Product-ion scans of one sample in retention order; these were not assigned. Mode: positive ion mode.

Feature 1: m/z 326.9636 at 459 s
{233.129 : 0.074, 251.066 : 0.929, 253.181 : 0.072, 256.106 : 0.100, 267.174 : 0.072, 269.189 : 0.118, 281.144 : 0.282, 297.057 : 0.082, 308.116 : 0.118, 309.127 : 1.000}

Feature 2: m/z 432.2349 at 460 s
{119.033 : 0.978, 120.009 : 0.584, 252.083 : 0.161, 279.123 : 0.318, 280.088 : 0.541, 312.052 : 0.170, 320.844 : 0.854, 322.856 : 0.498, 414.168 : 0.982, 415.167 : 1.000}

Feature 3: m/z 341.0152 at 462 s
{251.095 : 0.130, 281.118 : 0.125, 285.132 : 0.111, 297.090 : 0.078, 305.190 : 0.084, 313.147 : 0.083, 322.076 : 0.151, 323.117 : 1.000, 324.077 : 0.179, 325.049 : 0.067}

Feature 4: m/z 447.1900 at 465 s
{119.027 : 0.197, 307.128 : 0.107, 313.123 : 0.121, 401.191 : 0.145, 417.215 : 0.133, 429.176 : 1.000, 430.109 : 0.353, 431.052 : 0.916, 437.996 : 0.156, 438.818 : 0.131}

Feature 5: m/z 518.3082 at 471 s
{474.183 : 0.140, 476.907 : 0.172, 477.869 : 0.253, 483.302 : 0.406, 488.283 : 0.187, 500.168 : 0.747, 501.150 : 1.000, 501.849 : 0.168, 507.264 : 0.252, 509.504 : 0.654}

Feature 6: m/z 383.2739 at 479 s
{165.006 : 0.276, 209.029 : 0.276, 247.104 : 0.113, 269.108 : 1.000, 313.106 : 0.490, 337.159 : 0.058, 365.109 : 0.049}

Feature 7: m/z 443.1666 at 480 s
{119.023 : 0.537, 133.052 : 0.097, 158.894 : 0.145, 162.958 : 0.092, 279.074 : 0.134, 291.010 : 0.210, 293.014 : 0.156, 309.038 : 1.000, 413.160 : 0.220, 425.152 : 0.774}

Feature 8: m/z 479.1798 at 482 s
{119.025 : 0.504, 251.126 : 0.344, 279.056 : 0.280, 361.114 : 0.237, 379.086 : 0.092, 397.149 : 0.229, 419.091 : 0.075, 449.150 : 0.089, 461.136 : 1.000, 462.100 : 0.462}

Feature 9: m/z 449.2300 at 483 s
{315.058 : 0.173, 389.186 : 0.111, 393.054 : 0.636, 403.237 : 0.110, 419.238 : 0.090, 431.115 : 0.845, 432.178 : 1.000, 433.154 : 0.147, 440.500 : 0.302, 441.330 : 0.090}

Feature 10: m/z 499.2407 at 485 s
{191.208 : 0.100, 209.158 : 0.093, 431.173 : 0.831, 443.267 : 0.175, 457.845 : 0.115, 464.138 : 0.128, 469.273 : 0.125, 481.222 : 1.000, 482.145 : 0.481, 490.472 : 0.356}

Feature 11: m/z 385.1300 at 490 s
{209.083 : 0.031, 220.969 : 0.107, 269.150 : 0.076, 270.164 : 0.133, 303.028 : 1.000, 313.218 : 0.033, 314.174 : 0.072, 367.192 : 0.076}

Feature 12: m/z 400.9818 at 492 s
{265.037 : 0.253, 281.187 : 0.100, 318.976 : 1.000, 331.161 : 0.160, 365.250 : 0.127, 369.033 : 0.509, 382.278 : 0.137, 383.165 : 0.703, 384.161 : 0.181, 385.900 : 0.148}

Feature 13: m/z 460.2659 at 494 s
{377.968 : 0.401, 379.938 : 0.180, 397.134 : 0.070, 414.154 : 0.259, 415.296 : 0.068, 418.217 : 0.081, 418.899 : 0.140, 430.323 : 0.071, 442.158 : 0.306, 443.138 : 1.000}

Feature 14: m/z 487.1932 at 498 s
{119.015 : 1.000, 367.135 : 0.054, 371.243 : 0.053, 441.266 : 0.055, 443.154 : 0.058, 457.218 : 0.056, 469.114 : 0.555, 470.150 : 0.151, 478.067 : 0.052, 478.761 : 0.083}

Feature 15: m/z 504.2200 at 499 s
{385.106 : 0.037, 431.141 : 0.094, 469.201 : 0.127, 485.567 : 0.031, 486.339 : 0.154, 487.171 : 1.000, 495.099 : 0.040, 495.833 : 0.072}

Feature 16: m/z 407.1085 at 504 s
{325.018 : 1.000, 337.283 : 0.109, 347.150 : 0.083, 351.094 : 0.119, 361.251 : 0.113, 363.105 : 0.089, 371.128 : 0.088, 389.171 : 0.819, 390.232 : 0.168, 398.350 : 0.281}

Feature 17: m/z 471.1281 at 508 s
{119.020 : 0.088, 371.229 : 0.137, 401.210 : 0.239, 411.137 : 0.155, 441.204 : 0.486, 452.245 : 0.099, 453.195 : 1.000, 454.177 : 0.371, 461.974 : 0.199, 462.867 : 0.169}

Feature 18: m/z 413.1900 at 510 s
{119.012 : 0.293, 128.961 : 0.197, 132.997 : 0.376, 223.092 : 0.248, 239.098 : 0.604, 251.091 : 0.402, 267.124 : 0.138, 279.062 : 0.567, 383.206 : 0.141, 395.142 : 1.000}

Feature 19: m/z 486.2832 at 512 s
{399.206 : 0.292, 413.121 : 0.092, 429.159 : 0.096, 451.259 : 0.145, 456.280 : 0.097, 458.163 : 0.091, 468.210 : 1.000, 469.183 : 0.896, 477.117 : 0.216, 477.908 : 0.179}

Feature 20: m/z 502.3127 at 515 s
{309.097 : 0.108, 361.228 : 0.367, 429.179 : 0.188, 456.170 : 0.113, 467.251 : 0.120, 472.208 : 0.552, 484.216 : 1.000, 485.228 : 0.964, 493.490 : 0.459, 494.395 : 0.118}

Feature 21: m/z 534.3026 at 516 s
{393.375 : 0.047, 447.328 : 0.103, 489.315 : 0.058, 492.954 : 0.072, 499.221 : 0.239, 516.254 : 0.643, 517.194 : 1.000, 518.333 : 0.054, 525.166 : 0.236, 526.073 : 0.133}

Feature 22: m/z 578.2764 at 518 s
{239.116 : 0.158, 265.219 : 0.282, 392.949 : 0.096, 469.271 : 0.130, 525.202 : 0.298, 532.370 : 0.100, 543.258 : 0.747, 560.351 : 1.000, 561.336 : 0.928, 569.524 : 0.286}

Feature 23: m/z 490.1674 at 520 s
{119.020 : 0.303, 297.066 : 0.100, 413.137 : 0.384, 414.264 : 0.111, 431.192 : 0.818, 444.185 : 0.167, 455.171 : 0.148, 472.242 : 1.000, 473.183 : 0.690, 481.405 : 0.268}

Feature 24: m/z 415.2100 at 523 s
{91.014 : 0.034, 119.030 : 1.000, 126.993 : 0.068, 132.985 : 0.051, 277.043 : 0.079, 279.082 : 0.044, 295.059 : 0.250, 313.164 : 0.031, 397.190 : 0.177}

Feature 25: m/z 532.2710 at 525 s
{278.109 : 0.034, 413.141 : 0.035, 441.125 : 0.073, 453.180 : 0.150, 459.220 : 0.045, 471.216 : 0.066, 497.212 : 0.698, 504.174 : 0.031, 514.273 : 0.168, 515.217 : 1.000}

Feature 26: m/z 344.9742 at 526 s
{273.105 : 0.105, 285.078 : 0.100, 289.088 : 0.089, 301.192 : 0.063, 309.132 : 0.129, 317.154 : 0.063, 326.285 : 0.169, 327.117 : 1.000, 328.159 : 0.181, 328.995 : 0.120}

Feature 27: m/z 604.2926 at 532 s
{467.246 : 0.049, 469.256 : 0.079, 485.323 : 0.106, 513.219 : 0.584, 531.155 : 0.174, 543.196 : 0.091, 569.272 : 1.000, 586.340 : 0.151, 587.266 : 0.567, 595.521 : 0.056}

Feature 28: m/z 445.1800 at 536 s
{118.991 : 0.099, 279.062 : 0.156, 295.090 : 0.067, 297.057 : 0.247, 389.145 : 0.062, 399.189 : 0.060, 426.225 : 0.055, 427.171 : 0.501, 428.217 : 0.213, 429.065 : 1.000}

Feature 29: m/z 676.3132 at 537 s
{491.379 : 0.110, 578.496 : 0.078, 603.234 : 0.295, 620.324 : 0.096, 641.248 : 0.367, 657.468 : 0.090, 658.183 : 0.729, 659.222 : 1.000, 663.976 : 0.094, 667.529 : 0.124}

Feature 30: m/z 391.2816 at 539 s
{113.063 : 0.315, 148.912 : 0.530, 227.006 : 0.180, 260.992 : 0.310, 279.062 : 0.983, 321.205 : 0.220, 331.098 : 0.184, 345.092 : 0.186, 373.129 : 1.000, 374.112 : 0.461}

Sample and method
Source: Homo sapiens
Acquired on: LTQ Orbitrap Velos
Preparation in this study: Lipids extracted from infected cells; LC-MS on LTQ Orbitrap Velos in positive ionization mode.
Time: 60 h post-infection
Treatment: icSARS-CoV infection
Method: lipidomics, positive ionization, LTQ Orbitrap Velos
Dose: MOI 5
Strain: 2B4
Material: cells
Data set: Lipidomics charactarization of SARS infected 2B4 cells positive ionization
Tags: proteomics
Accession: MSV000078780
